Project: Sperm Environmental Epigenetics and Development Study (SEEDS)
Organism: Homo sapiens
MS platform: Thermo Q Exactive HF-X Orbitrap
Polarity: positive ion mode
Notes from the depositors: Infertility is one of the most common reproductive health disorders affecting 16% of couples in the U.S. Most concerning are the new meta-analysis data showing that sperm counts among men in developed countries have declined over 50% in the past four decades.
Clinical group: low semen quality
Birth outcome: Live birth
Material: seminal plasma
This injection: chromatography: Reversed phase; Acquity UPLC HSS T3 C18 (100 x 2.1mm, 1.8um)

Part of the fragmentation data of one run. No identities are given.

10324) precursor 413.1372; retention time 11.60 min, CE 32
BEGIN PEAKS
(142.9388;100)
(301.1414;4)
END PEAKS

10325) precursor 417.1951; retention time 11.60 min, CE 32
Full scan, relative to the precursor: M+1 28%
BEGIN PEAKS
(417.1987;100)
(399.1821;57)
(381.1711;7)
(216.7519;5)
(50.0222;5)
(58.8966;4)
END PEAKS

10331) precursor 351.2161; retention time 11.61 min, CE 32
BEGIN PEAKS
(322.9581;100)
(218.8675;87)
(220.8833;78)
(304.9410;75)
(202.8738;72)
(333.2002;53)
(315.1950;50)
(219.8736;35)
(253.1956;25)
(336.9369;24)
(201.8651;20)
(276.8738;20)
(291.8660;19)
END PEAKS

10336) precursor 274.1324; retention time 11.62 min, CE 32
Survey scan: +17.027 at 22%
BEGIN PEAKS
(260.1168;100)
(84.9598;65)
(242.1068;47)
(183.9113;11)
(137.1333;10)
(182.9427;9)
(161.1344;7)
(227.9771;7)
(221.8842;5)
(219.8693;4)
(245.9877;4)
(220.8803;4)
(203.8778;4)
(179.1442;4)
(95.0864;4)
(185.1549;4)
(81.0700;3)
(135.1179;3)
END PEAKS

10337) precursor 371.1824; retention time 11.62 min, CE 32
BEGIN PEAKS
(353.1744;100)
(257.0777;44)
(113.0605;39)
(304.9409;39)
(202.8743;39)
(89.0588;38)
(168.0950;37)
(335.3936;36)
(231.0537;34)
(309.0158;30)
END PEAKS

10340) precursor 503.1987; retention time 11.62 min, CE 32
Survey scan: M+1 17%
BEGIN PEAKS
(425.1299;100)
(443.1416;97)
(136.9219;31)
(154.9332;28)
(407.1200;27)
(327.1617;24)
(172.9440;19)
(345.1757;16)
(186.9585;11)
(271.2039;10)
(439.1483;9)
(253.1951;8)
(363.1877;8)
(250.9525;5)
(56.9651;5)
(152.9865;5)
END PEAKS

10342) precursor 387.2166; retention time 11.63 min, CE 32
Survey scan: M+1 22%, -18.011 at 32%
BEGIN PEAKS
(369.2070;100)
(387.2127;76)
(351.1952;36)
(323.2010;20)
(355.1856;19)
(341.2120;16)
(253.1200;13)
(225.1279;8)
(69.0698;7)
(327.1594;7)
(239.1007;6)
(271.1314;6)
(211.0727;5)
(93.0697;5)
(257.1083;5)
(197.1320;5)
(369.3145;5)
(217.1229;5)
END PEAKS

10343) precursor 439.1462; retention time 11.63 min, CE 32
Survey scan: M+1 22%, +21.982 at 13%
BEGIN PEAKS
(425.1309;100)
(327.1631;47)
(407.1201;43)
(345.1752;29)
(154.9325;20)
(136.9216;20)
(339.1961;13)
(172.9438;12)
(421.1688;12)
(363.1860;10)
(56.9651;10)
(309.1554;6)
(357.2070;5)
(341.2110;4)
(327.2447;3)
(253.2007;3)
(407.2403;3)
END PEAKS

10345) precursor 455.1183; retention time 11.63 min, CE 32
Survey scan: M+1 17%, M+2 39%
BEGIN PEAKS
(343.1361;100)
(423.0901;25)
(441.0990;16)
(361.1458;15)
(253.1935;13)
(427.1668;11)
(391.1524;9)
(409.1538;7)
(373.1651;7)
(323.1083;4)
(325.1290;4)
(271.2063;4)
(375.1624;4)
(277.0681;4)
(321.0975;3)
(311.1886;3)
(213.1651;3)
(357.1411;3)
END PEAKS

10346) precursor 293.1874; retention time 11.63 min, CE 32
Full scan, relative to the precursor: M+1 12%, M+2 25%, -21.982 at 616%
BEGIN PEAKS
(293.1901;100)
(248.8972;47)
(220.8833;32)
(84.9601;29)
(218.8686;23)
(202.8731;18)
(266.9081;17)
(279.9156;17)
(164.9213;14)
(174.9016;12)
(132.9592;12)
(261.9114;11)
(203.8812;11)
(193.8816;9)
END PEAKS

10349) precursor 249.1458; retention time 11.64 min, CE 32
BEGIN PEAKS
(220.9060;100)
(202.8967;78)
(188.9669;77)
(202.9841;54)
(170.9592;38)
(84.9598;33)
(156.8919;30)
(206.9803;28)
(192.9135;27)
(58.9607;27)
(174.9008;27)
(220.9924;22)
(99.0804;22)
(184.8838;17)
(152.9471;15)
(76.9713;14)
(65.0291;13)
(188.9346;12)
END PEAKS

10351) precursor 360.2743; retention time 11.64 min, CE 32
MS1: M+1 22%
BEGIN PEAKS
(360.2707;100)
(85.0286;90)
(342.2201;40)
END PEAKS

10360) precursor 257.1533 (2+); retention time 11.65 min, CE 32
BEGIN PEAKS
(85.0285;100)
(162.1121;80)
(242.9289;53)
(147.5889;45)
(154.5969;43)
(88.0397;36)
(168.6125;35)
(95.0855;35)
(161.6056;33)
(69.0700;29)
(81.0699;29)
(107.0496;26)
(60.0813;23)
(426.2687;19)
(224.9188;18)
(144.1020;17)
(109.1015;17)
(55.0547;17)
END PEAKS

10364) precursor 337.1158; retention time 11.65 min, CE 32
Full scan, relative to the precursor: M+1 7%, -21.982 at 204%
BEGIN PEAKS
(337.1111;100)
(218.8679;93)
(220.8863;37)
(202.8737;35)
(208.8839;34)
(322.9213;34)
(308.9738;20)
(308.8992;19)
(319.2251;17)
(290.9596;16)
(258.8653;16)
(219.8746;16)
(236.8793;12)
(139.0744;12)
(190.8724;11)
(234.9017;11)
(319.1139;10)
(291.1070;10)
END PEAKS

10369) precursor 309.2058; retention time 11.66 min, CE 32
BEGIN PEAKS
(208.8833;100)
(190.8732;69)
(262.8888;66)
(218.8719;50)
(236.8814;42)
(206.8701;33)
(72.9379;33)
(224.8798;29)
(191.8814;26)
(294.9586;23)
(220.8834;21)
(263.8884;17)
(83.9572;15)
(84.9379;15)
(80.9484;13)
(59.0776;13)
END PEAKS

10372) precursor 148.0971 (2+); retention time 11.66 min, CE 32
BEGIN PEAKS
(84.9598;100)
(102.9704;10)
(121.0277;9)
(111.0229;3)
(116.9850;2)
(106.9921;2)
(88.9530;2)
END PEAKS

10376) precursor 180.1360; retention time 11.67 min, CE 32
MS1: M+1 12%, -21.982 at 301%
BEGIN PEAKS
(84.9598;100)
(116.9856;16)
(102.9694;14)
(88.9525;11)
(100.9530;11)
(134.9964;7)
(145.9662;7)
(149.0226;5)
(87.9447;5)
(70.9417;4)
(127.9568;4)
(117.9545;3)
(103.9400;3)
(163.0390;3)
(120.9800;3)
(116.9474;2)
(69.9339;2)
(163.9775;2)
END PEAKS

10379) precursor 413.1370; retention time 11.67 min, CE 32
BEGIN PEAKS
(142.9386;100)
(301.1411;61)
(189.0170;14)
(321.1708;8)
(171.0066;6)
END PEAKS

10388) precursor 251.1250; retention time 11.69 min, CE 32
BEGIN PEAKS
(206.9810;100)
(173.0116;70)
(236.9906;63)
(161.0100;41)
(218.9786;39)
(188.9700;36)
(98.9842;35)
(99.0799;23)
(219.0554;22)
(84.9592;22)
(80.9485;21)
(174.9510;15)
(191.1053;15)
(191.0216;14)
(86.9804;12)
END PEAKS

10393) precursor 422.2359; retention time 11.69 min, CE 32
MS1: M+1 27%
BEGIN PEAKS
(422.2391;100)
(301.2177;33)
(132.0113;26)
(390.1700;24)
(99.0848;13)
END PEAKS

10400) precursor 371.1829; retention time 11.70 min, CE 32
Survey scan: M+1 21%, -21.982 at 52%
BEGIN PEAKS
(371.1797;100)
(353.1716;4)
(226.9309;4)
(322.9529;3)
(304.9402;3)
(244.9398;3)
(179.9796;2)
(135.1150;2)
END PEAKS

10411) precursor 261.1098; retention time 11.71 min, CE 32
BEGIN PEAKS
(135.0130;100)
(214.9605;59)
(153.0252;52)
(201.0457;50)
(84.9596;44)
(232.9733;42)
(168.9232;35)
(169.9255;35)
(204.9415;28)
(133.0172;27)
(186.9309;25)
(220.8789;23)
(218.8692;22)
(247.0509;21)
(203.1077;21)
END PEAKS

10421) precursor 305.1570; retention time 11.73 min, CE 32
BEGIN PEAKS
(305.1588;100)
(218.8684;52)
(220.8840;47)
(202.8743;25)
(219.8755;16)
(290.9635;14)
(201.8666;11)
(67.9354;9)
(234.9009;8)
(203.8803;8)
(276.8557;7)
(51.9405;6)
(84.9377;5)
(84.9597;5)
(216.8894;5)
(230.8696;4)
(221.8852;4)
(236.8768;4)
END PEAKS

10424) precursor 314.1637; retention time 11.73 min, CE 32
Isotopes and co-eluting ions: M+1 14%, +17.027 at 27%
BEGIN PEAKS
(300.1478;100)
(282.1377;68)
(314.1656;7)
(300.0651;7)
(264.1267;5)
(256.1589;3)
END PEAKS

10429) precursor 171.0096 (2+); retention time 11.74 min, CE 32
BEGIN PEAKS
(157.0180;100)
(110.9570;37)
(108.9413;31)
(89.0709;14)
(95.9335;11)
(128.9870;8)
(156.9662;7)
(72.0445;7)
(74.9309;6)
(114.9709;6)
(155.0020;6)
(139.0067;5)
(158.0179;5)
(143.0022;5)
(78.9306;4)
(96.9415;4)
(138.9510;4)
(78.9490;4)
END PEAKS

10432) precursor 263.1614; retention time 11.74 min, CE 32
BEGIN PEAKS
(263.1648;100)
(84.9596;24)
(174.9008;22)
(248.9040;20)
(208.8816;18)
(192.9110;10)
(190.8725;8)
(248.9638;6)
(245.1554;5)
(230.8897;5)
(143.0017;5)
(236.8788;5)
(72.9374;5)
(217.1574;4)
(124.9912;4)
(116.0721;4)
(95.0857;4)
(156.8902;3)
END PEAKS

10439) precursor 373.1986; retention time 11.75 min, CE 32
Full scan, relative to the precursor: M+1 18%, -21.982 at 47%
BEGIN PEAKS
(373.2028;100)
(355.1855;4)
(80.9477;1)
(71.8997;1)
(72.9262;1)
(205.9595;1)
END PEAKS

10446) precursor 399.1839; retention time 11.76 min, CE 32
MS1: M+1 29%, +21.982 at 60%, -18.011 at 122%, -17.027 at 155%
BEGIN PEAKS
(299.2012;100)
(281.1925;50)
(381.1742;38)
END PEAKS

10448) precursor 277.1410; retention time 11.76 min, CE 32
BEGIN PEAKS
(208.8839;100)
(235.1699;56)
(72.9364;50)
(262.9220;45)
(84.9588;45)
(190.8699;40)
(236.8764;37)
(218.8652;30)
(206.8659;25)
(191.8776;25)
(224.8760;24)
(262.9805;21)
(226.8915;20)
(209.8879;16)
(192.8904;15)
(207.8746;15)
(201.0404;15)
(240.2993;14)
END PEAKS

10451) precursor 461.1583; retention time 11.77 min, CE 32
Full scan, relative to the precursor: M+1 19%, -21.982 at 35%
BEGIN PEAKS
(461.1516;100)
(379.1809;25)
(357.2020;11)
(361.1732;10)
(443.1495;8)
(154.8279;6)
END PEAKS

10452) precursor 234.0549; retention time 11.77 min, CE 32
BEGIN PEAKS
(145.0491;100)
(202.0475;96)
(174.0521;69)
(220.0310;45)
(55.9348;35)
(72.9371;33)
(90.9479;31)
(158.9736;29)
(84.9599;28)
(102.9481;27)
(142.9792;24)
(156.0429;18)
(173.0483;18)
(128.9638;18)
(132.9577;15)
(118.9409;14)
(177.9549;14)
(219.9793;14)
END PEAKS

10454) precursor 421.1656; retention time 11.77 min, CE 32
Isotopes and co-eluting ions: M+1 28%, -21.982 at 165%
BEGIN PEAKS
(339.1928;100)
(389.1703;10)
(153.9251;9)
(348.0731;8)
END PEAKS

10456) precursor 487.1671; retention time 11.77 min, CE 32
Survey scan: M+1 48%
BEGIN PEAKS
(373.1683;100)
(355.1607;66)
(130.8983;17)
(70.2480;17)
(119.5455;17)
END PEAKS

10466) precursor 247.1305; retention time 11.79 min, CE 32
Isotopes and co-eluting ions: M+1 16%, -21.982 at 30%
BEGIN PEAKS
(247.1296;100)
(233.0445;33)
(219.0258;28)
(232.9282;27)
(184.9127;26)
(84.9596;16)
(189.0164;15)
(171.0070;14)
(204.9353;12)
(201.0160;12)
(200.9469;11)
(158.9281;11)
(203.0345;11)
(218.9537;10)
(183.9118;9)
(186.9242;9)
(214.9187;9)
(214.9605;8)
END PEAKS

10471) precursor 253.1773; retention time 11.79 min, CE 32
BEGIN PEAKS
(221.1520;100)
(84.9597;47)
(238.9468;27)
(175.0059;14)
(163.0082;14)
(206.9294;8)
(188.0009;8)
END PEAKS

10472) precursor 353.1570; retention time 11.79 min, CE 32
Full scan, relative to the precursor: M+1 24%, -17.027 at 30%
BEGIN PEAKS
(353.1537;100)
(309.1169;11)
(317.2066;4)
(335.2045;3)
(153.1890;3)
(110.9901;3)
(168.1086;3)
(170.9588;3)
(153.0587;3)
END PEAKS

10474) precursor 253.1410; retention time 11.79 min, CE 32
BEGIN PEAKS
(221.1519;100)
(84.9597;75)
(238.9445;36)
(98.9838;16)
(163.0051;16)
(235.1720;10)
(144.9971;10)
(194.9592;9)
(207.0289;9)
(160.8077;9)
END PEAKS

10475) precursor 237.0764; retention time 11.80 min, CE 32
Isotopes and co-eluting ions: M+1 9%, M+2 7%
BEGIN PEAKS
(224.0638;100)
(84.9598;15)
(208.0714;13)
(73.0465;12)
(195.9129;12)
(197.9294;11)
(223.0613;8)
(91.0572;8)
(58.0743;7)
END PEAKS

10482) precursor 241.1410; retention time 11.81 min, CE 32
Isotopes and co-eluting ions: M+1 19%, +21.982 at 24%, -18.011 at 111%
BEGIN PEAKS
(183.9124;100)
(241.1385;57)
(201.9224;32)
(227.9354;31)
(229.0033;19)
(227.0228;17)
(84.9597;17)
(209.1168;16)
(105.0342;16)
(99.0806;14)
(208.9862;14)
(182.9422;11)
(226.9535;10)
(203.9382;9)
(209.1549;8)
(198.9927;8)
(229.9176;8)
(213.9228;7)
END PEAKS

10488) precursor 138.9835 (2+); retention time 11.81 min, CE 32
BEGIN PEAKS
(172.0816;100)
(106.5254;91)
(70.0477;84)
(105.4574;78)
(135.0973;75)
(108.4689;69)
(58.7659;66)
END PEAKS

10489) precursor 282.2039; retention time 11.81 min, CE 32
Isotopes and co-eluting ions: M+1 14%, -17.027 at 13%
BEGIN PEAKS
(250.1779;100)
(282.2047;60)
(269.1079;5)
(253.8819;2)
END PEAKS

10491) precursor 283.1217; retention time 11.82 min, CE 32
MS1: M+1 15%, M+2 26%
BEGIN PEAKS
(269.1061;100)
(251.1812;48)
(251.0956;45)
(213.0799;13)
(84.9597;6)
(195.0689;6)
(239.0941;4)
(250.1771;4)
(225.0807;3)
(269.8908;3)
(231.0903;3)
(269.0034;2)
(255.8757;2)
END PEAKS

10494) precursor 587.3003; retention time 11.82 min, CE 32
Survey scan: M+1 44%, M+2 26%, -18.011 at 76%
BEGIN PEAKS
(217.0836;100)
(171.0763;39)
(130.0495;37)
(88.0390;37)
(302.8174;26)
END PEAKS

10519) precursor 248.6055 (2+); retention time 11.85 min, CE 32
BEGIN PEAKS
(220.9074;100)
(202.8962;100)
(188.9688;74)
(202.9854;60)
(170.9571;43)
(185.9971;40)
(184.8841;39)
(216.0107;37)
(220.9939;36)
(174.9004;34)
(99.0801;33)
(206.9785;32)
(227.4492;31)
(156.8915;30)
(159.0660;29)
(90.9865;25)
(84.9595;24)
(90.9479;23)
END PEAKS

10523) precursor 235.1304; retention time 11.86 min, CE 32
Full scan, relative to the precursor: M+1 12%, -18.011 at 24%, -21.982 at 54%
BEGIN PEAKS
(235.1271;100)
(207.0546;27)
(84.9597;21)
(189.0429;18)
(107.0857;12)
(163.0276;11)
(93.0706;11)
(133.0999;10)
(121.1010;10)
(145.0159;10)
(179.1068;9)
(98.9753;9)
(100.9916;9)
(129.1393;8)
(206.9282;8)
(175.1143;8)
(119.0853;7)
(202.9854;7)
END PEAKS

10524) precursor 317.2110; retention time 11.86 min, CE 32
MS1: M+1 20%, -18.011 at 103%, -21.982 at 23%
BEGIN PEAKS
(317.2138;100)
(299.2003;85)
(171.1179;15)
(201.1277;15)
(281.1907;15)
(271.2049;14)
(81.0698;13)
(157.1017;12)
(169.1008;12)
(183.1154;12)
(107.0856;11)
(201.0445;11)
(129.0699;11)
(273.1848;10)
(93.0697;9)
(117.0699;9)
(95.0856;9)
(143.0864;9)
END PEAKS

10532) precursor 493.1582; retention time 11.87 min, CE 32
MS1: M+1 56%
BEGIN PEAKS
(354.1338;100)
(406.1253;60)
(372.1436;42)
(404.1237;32)
(437.1486;29)
END PEAKS

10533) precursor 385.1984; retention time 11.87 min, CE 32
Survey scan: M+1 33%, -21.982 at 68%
BEGIN PEAKS
(385.2033;100)
(353.1752;59)
(283.1301;19)
(80.9476;11)
END PEAKS

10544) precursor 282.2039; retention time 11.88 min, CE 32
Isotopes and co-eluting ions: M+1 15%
BEGIN PEAKS
(250.1778;100)
(282.2039;56)
END PEAKS

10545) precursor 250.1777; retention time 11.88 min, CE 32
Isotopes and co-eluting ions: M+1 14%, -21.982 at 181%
BEGIN PEAKS
(250.1778;100)
END PEAKS

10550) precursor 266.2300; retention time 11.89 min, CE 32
BEGIN PEAKS
(234.2041;100)
(266.2309;13)
(237.9093;6)
(248.2212;5)
(251.9224;3)
(219.8986;2)
(84.9595;2)
END PEAKS

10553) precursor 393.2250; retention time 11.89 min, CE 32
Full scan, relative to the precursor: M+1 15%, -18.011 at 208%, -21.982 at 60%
BEGIN PEAKS
(393.2221;100)
(230.4291;2)
(375.2199;2)
(219.6517;2)
END PEAKS

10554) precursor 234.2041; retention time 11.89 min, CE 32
BEGIN PEAKS
(234.2041;100)
(145.0504;5)
(202.0489;4)
(174.0514;3)
(220.0309;2)
(84.9589;2)
(72.9373;2)
(90.9473;2)
(156.0408;1)
(158.9729;1)
(173.0502;1)
(142.9786;1)
(206.9255;1)
(71.9295;1)
(55.9346;1)
(206.0163;1)
(217.1210;1)
(143.9835;1)
END PEAKS

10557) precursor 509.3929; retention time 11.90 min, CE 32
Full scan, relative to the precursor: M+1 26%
BEGIN PEAKS
(282.2029;100)
(250.1764;83)
(224.9493;18)
(124.8737;16)
END PEAKS

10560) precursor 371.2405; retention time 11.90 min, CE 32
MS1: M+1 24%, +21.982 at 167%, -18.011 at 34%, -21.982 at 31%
BEGIN PEAKS
(322.9535;100)
(304.9394;97)
(88.6753;79)
(58.5210;69)
END PEAKS

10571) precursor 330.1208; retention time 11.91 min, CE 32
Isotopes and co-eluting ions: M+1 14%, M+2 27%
BEGIN PEAKS
(302.1245;100)
(158.0115;35)
(174.0068;33)
(170.0117;32)
(172.0272;27)
(188.0220;25)
(312.1490;24)
(284.1122;21)
(184.0277;16)
(284.1645;15)
(176.0214;13)
(155.9960;12)
(183.0319;9)
(161.0125;9)
(84.9597;9)
(313.1142;8)
(98.9846;8)
(201.0424;8)
END PEAKS

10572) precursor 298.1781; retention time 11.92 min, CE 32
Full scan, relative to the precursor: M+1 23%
BEGIN PEAKS
(284.1534;100)
(253.8644;30)
(266.1412;24)
(284.0340;11)
(283.9192;7)
(282.0539;6)
(282.1391;6)
(264.1304;6)
(271.8767;6)
(203.8666;5)
(57.9354;5)
(73.0472;4)
(84.9604;4)
(188.0237;4)
(285.0313;4)
(78.0916;3)
END PEAKS

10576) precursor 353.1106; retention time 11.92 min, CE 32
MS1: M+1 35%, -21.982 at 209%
BEGIN PEAKS
(335.1017;100)
(317.2104;45)
(335.2242;28)
(320.8942;26)
END PEAKS

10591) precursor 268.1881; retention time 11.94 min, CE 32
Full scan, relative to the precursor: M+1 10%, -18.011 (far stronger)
BEGIN PEAKS
(268.1892;100)
(250.1776;52)
(84.9594;3)
(253.9177;2)
END PEAKS

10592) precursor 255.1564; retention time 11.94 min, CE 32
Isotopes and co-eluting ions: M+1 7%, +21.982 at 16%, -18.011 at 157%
BEGIN PEAKS
(223.1309;100)
(84.9597;39)
(240.9372;18)
(139.0733;15)
(196.9194;14)
(213.0088;11)
(241.0390;11)
(222.9936;10)
(208.9787;8)
(227.0261;7)
(225.0424;7)
(194.9994;7)
(223.1799;6)
(80.9479;6)
(212.9428;6)
(211.0250;6)
(168.9243;5)
(241.9543;5)
END PEAKS
